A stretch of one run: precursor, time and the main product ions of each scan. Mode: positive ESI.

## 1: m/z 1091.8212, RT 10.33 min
237.083,100 | 1091.810,21 | 195.035,16 | 927.747,3 | 903.746,2 | 1074.702,2 | 929.744,2

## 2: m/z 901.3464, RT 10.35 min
603.526,100 | 602.521,90 | 601.512,87 | 596.858,57 | 600.507,53 | 883.763,40 | 604.531,37 | 597.863,32 | 612.885,29 | 884.768,26 |
599.503,16 | 613.891,16 | 605.539,14 | 627.528,9 | 577.511,7 | 576.507,6 | 626.521,5 | 59.063,5

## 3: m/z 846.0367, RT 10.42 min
549.488,100 | 523.471,70 | 577.515,65 | 573.487,45 | 551.507,44 | 828.819,25 | 546.561,19 | 787.618,16 | 575.505,15 | 601.526,12 |
252.272,10 | 551.488,10 | 549.522,10 | 547.474,8 | 184.071,7 | 572.474,6 | 600.604,4 | 547.459,4

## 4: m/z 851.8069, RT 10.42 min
577.509,100 | 578.513,96 | 552.501,53 | 576.505,49 | 551.494,44 | 553.510,43 | 554.511,33 | 579.523,26 | 550.489,25 | 580.528,22 |
575.504,11 | 605.541,8 | 606.546,7 | 834.749,7 | 549.484,5 | 604.533,3 | 816.750,2

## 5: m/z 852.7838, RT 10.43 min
852.782,100 | 578.514,23 | 579.517,18 | 577.509,18 | 552.499,12 | 553.506,12 | 554.510,9 | 551.492,7 | 576.506,6 | 555.518,5 |
580.528,5 | 581.534,3 | 550.493,3 | 606.542,2 | 607.543,2 | 835.755,1 | 575.510,1 | 605.538,1

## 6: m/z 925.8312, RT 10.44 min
604.538,100 | 908.777,66 | 626.521,59 | 603.535,56 | 652.535,34 | 578.521,33 | 625.518,30 | 628.537,23 | 577.519,17 | 624.508,17 |
651.532,14 | 627.535,10 | 287.236,10 | 623.502,8 | 339.289,7 | 602.521,7 | 269.227,6 | 313.255,6

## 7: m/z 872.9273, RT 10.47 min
575.504,100 | 599.505,61 | 855.741,30 | 573.489,23 | 601.518,19 | 577.519,9 | 551.504,8 | 263.237,3 | 837.731,2 | 603.534,2 |
313.274,2

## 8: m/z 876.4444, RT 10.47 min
602.523,100 | 576.507,91 | 578.522,81 | 577.513,80 | 603.526,62 | 579.525,48 | 575.504,44 | 601.519,39 | 859.766,16 | 604.539,10 |
858.761,8 | 605.541,7 | 263.238,3 | 265.253,3 | 841.757,3 | 264.242,2 | 873.980,2

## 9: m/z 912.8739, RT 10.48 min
894.864,100 | 609.867,43 | 608.862,41 | 610.873,37 | 611.879,25 | 601.517,19 | 603.531,18 | 612.884,15 | 264.270,13 | 599.503,13 |
615.534,13 | 614.624,13 | 895.778,12 | 591.534,12 | 607.857,11 | 613.518,10 | 627.533,8 | 625.522,6

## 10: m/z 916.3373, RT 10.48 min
916.339,100 | 611.880,87 | 612.887,82 | 613.893,39 | 610.875,11 | 614.895,5 | 59.063,3 | 913.395,2

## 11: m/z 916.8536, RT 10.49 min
612.887,100 | 613.893,52 | 611.881,38 | 59.063,25 | 614.892,5 | 610.871,3

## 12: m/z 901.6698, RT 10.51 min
602.521,100 | 601.518,85 | 604.537,79 | 603.535,63 | 884.779,60 | 600.508,29 | 628.539,18 | 599.505,17 | 578.524,10 | 866.770,9 |
627.536,8 | 576.508,8 | 898.908,6 | 577.520,6 | 263.238,5 | 339.290,5 | 575.504,5 | 606.553,4

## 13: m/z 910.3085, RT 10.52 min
910.301,100 | 606.848,19 | 607.853,18 | 608.858,15 | 605.840,15 | 609.863,12 | 610.874,11 | 602.521,7 | 604.534,7 | 601.518,6 |
611.879,6 | 603.534,5 | 612.888,4 | 600.507,3 | 599.511,2 | 628.542,2 | 578.525,2 | 604.831,1

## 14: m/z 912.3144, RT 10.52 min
912.314,100 | 608.859,26 | 609.866,25 | 607.853,23 | 610.871,18 | 611.875,13 | 612.884,7 | 894.863,5 | 613.890,3 | 591.533,2 |
606.848,2 | 264.270,1 | 613.522,1 | 614.619,1 | 615.539,1 | 895.790,1

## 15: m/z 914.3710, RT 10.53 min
610.873,100 | 609.867,87 | 611.879,75 | 612.884,43 | 613.890,19 | 608.859,8 | 895.867,4 | 614.897,2

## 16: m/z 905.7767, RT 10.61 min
605.542,100 | 606.545,71 | 604.536,51 | 603.540,11 | 888.796,8

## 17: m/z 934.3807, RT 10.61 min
934.386,100 | 629.918,40 | 577.515,33 | 613.884,20 | 605.546,13 | 653.566,11 | 603.521,9 | 603.546,7 | 625.520,7 | 614.890,6 |
630.933,5 | 100.111,5 | 627.525,4 | 628.901,3 | 629.542,3 | 627.549,3 | 909.788,3 | 859.769,3

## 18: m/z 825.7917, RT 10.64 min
552.507,100 | 551.503,52 | 524.479,3 | 580.536,2

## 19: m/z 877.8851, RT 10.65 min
578.519,100 | 604.536,84 | 577.516,81 | 603.532,61 | 860.778,18 | 576.507,13 | 580.533,11 | 579.531,8 | 575.503,7 | 265.253,6 |
874.988,6 | 580.096,5 | 606.547,4 | 266.256,3 | 339.289,3 | 239.237,2 | 576.675,2 | 313.273,2

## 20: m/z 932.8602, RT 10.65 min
932.854,100 | 603.532,28 | 605.545,17 | 601.520,15 | 629.547,14 | 915.894,10 | 577.523,9 | 575.506,6 | 100.112,5 | 885.793,5 |
605.143,4 | 265.253,4 | 339.291,4 | 633.561,4 | 649.510,4 | 897.871,4 | 247.245,3 | 914.906,3

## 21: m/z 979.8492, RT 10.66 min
979.851,100 | 962.827,14 | 680.571,10 | 604.536,6 | 603.534,5 | 897.730,4 | 944.790,2 | 881.757,2 | 679.559,2 | 678.549,2 |
682.586,2 | 630.542,2 | 706.577,1 | 785.589,1 | 976.683,1 | 679.584,1 | 342.293,1 | 654.549,1

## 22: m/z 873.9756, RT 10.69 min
574.591,100 | 576.510,73 | 600.511,45 | 575.505,37 | 856.749,33 | 369.352,25 | 601.516,22 | 599.504,21 | 856.854,21 | 574.491,16 |
577.523,15 | 602.529,14 | 252.267,11 | 600.610,10 | 573.473,8 | 603.531,6 | 856.701,6 | 857.760,5

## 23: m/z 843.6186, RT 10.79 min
195.036,100 | 843.622,24 | 116.968,4 | 785.584,3

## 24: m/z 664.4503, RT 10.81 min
369.353,100 | 664.460,32 | 647.535,12 | 629.544,10 | 367.337,8 | 608.392,6 | 496.268,5 | 135.116,4 | 646.568,4 | 203.177,3 |
552.334,3 | 259.244,2

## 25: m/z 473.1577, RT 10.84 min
237.084,100 | 195.036,76 | 116.968,13 | 279.095,12 | 134.979,4

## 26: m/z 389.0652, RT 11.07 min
195.037,100 | 116.969,27 | 371.055,21 | 389.065,7 | 134.979,4

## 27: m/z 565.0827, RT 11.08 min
371.054,100 | 195.036,24 | 329.007,13 | 565.081,10 | 310.997,5 | 353.043,3 | 268.948,3 | 116.969,2

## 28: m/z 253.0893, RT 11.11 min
195.036,100 | 116.969,71 | 59.063,43 | 253.088,15 | 134.979,6 | 152.990,3 | 88.937,2 | 114.954,2 | 193.001,2

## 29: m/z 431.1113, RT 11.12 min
237.083,100 | 195.036,67 | 116.968,15 | 431.110,10 | 134.978,3

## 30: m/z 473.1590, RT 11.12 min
237.084,100 | 195.036,79 | 279.093,16 | 473.160,13 | 116.969,12 | 134.977,3

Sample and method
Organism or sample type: Homo sapiens
Material: fasted plasma
Method: positive mode QTOF
Clinical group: healthy control
Study: Metabolomics Workbench ST000664 - GNPS - Nutritional Psychiatric Illness Studies
Accession: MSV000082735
